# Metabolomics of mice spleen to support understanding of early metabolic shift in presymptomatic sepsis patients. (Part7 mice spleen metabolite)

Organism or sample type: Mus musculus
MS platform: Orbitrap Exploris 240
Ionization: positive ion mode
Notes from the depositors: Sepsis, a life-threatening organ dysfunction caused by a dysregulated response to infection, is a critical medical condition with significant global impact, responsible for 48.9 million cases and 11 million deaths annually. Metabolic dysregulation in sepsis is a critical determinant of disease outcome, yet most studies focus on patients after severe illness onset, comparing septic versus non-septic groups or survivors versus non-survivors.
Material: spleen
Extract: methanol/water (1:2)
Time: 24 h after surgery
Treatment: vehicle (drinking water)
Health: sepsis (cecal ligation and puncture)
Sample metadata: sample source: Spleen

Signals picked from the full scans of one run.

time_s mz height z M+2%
75 290.146 5.3e5 - -
76 161.128 2.2e6 1 -
76 144.102 1.2e6 - -
76 249.072 1.0e6 - -
76 122.027 6.5e5 - -
76 285.119 4.7e5 - -
76 84.081 2.9e5 - -
76 127.039 2.3e5 - -
76 289.162 1.5e6 1 -
76 105.104 1.1e6 - -
76 219.027 7.7e5 - -
76 180.087 7.6e5 - -
76 207.207 6.6e5 - -
76 243.183 4.3e5 - -
76 244.093 4.3e5 - -
76 163.060 3.4e5 - -
77 119.090 2.2e6 1 -
77 203.053 1.4e6 1 -
77 205.082 8.1e5 - -
77 85.028 4.7e5 - -
77 145.050 3.9e5 - -
77 235.165 2.8e5 - -
78 217.082 6.3e5 - -
78 176.103 5.4e5 - -
78 363.235 5.1e5 - -
78 166.053 5.1e5 - -
78 233.063 5.0e5 - -
78 210.097 3.6e5 - -
78 189.087 3.6e5 - -
78 249.037 3.5e5 - -
78 244.165 3.1e5 - -
78 241.129 2.4e5 - -
79 118.061 7.9e5 - -
79 173.042 6.0e5 - -
79 89.964 5.2e5 - -
79 247.153 3.2e5 - -
79 318.202 3.2e5 - -
79 168.087 2.8e5 - -
79 146.081 2.4e5 - -
79 228.108 2.3e5 - -
80 198.089 1.3e6 - -
80 204.098 1.0e6 1 -
80 262.103 8.2e5 1 -
80 186.087 7.1e5 - -
80 187.071 6.9e5 - -
80 147.076 2.5e6 1 -
80 204.087 2.4e6 1 -
80 187.037 2.3e6 - -
80 113.000 2.3e6 - -
80 184.073 2.1e6 1 -
80 244.079 1.1e6 1 -
80 186.076 1.1e6 - -
80 222.097 1.1e6 - -
80 201.087 1.0e6 - -
80 235.092 9.4e5 - -
80 260.053 9.0e5 1 9
80 159.076 7.4e5 1 -
80 240.096 4.7e5 - -
80 256.069 4.2e5 - -
80 126.055 3.6e5 - -
80 138.055 3.5e5 - -
80 168.066 3.2e5 - -
80 199.069 2.3e5 - -
81 220.082 3.3e5 - -
82 104.071 2.5e6 - -
82 87.044 1.3e6 - -
82 370.074 1.0e6 - -
82 110.071 9.9e5 - -
82 86.060 6.8e5 - -
82 290.146 1.0e6 - -
82 192.980 3.8e5 - -
82 115.037 3.2e5 - -
83 191.103 1.0e6 - -
83 69.137 8.5e5 - -
83 172.166 7.6e5 - -
83 111.148 4.4e5 - -
83 173.092 3.8e5 - -
83 114.055 3.1e5 - -
84 202.078 1.9e6 1 -
84 102.091 1.8e6 - -
84 275.135 1.8e6 1 -
84 332.274 1.2e6 - -
84 85.028 1.1e6 - -
84 69.045 1.0e6 - -
84 163.110 7.4e5 - -
84 203.086 5.5e5 - -
84 257.124 3.7e5 - -
84 88.076 3.6e5 - -
84 217.082 2.5e5 - -
85 188.176 1.3e6 - -
85 245.077 8.9e5 - -
85 263.087 8.8e5 - -
85 89.964 5.4e5 - -
85 263.016 3.7e5 - -
86 289.187 1.5e6 - -
86 177.087 9.8e5 - -
86 247.042 6.6e5 - -
86 237.054 3.1e5 - -
86 224.077 2.8e5 - -
86 390.210 3.4e5 - -
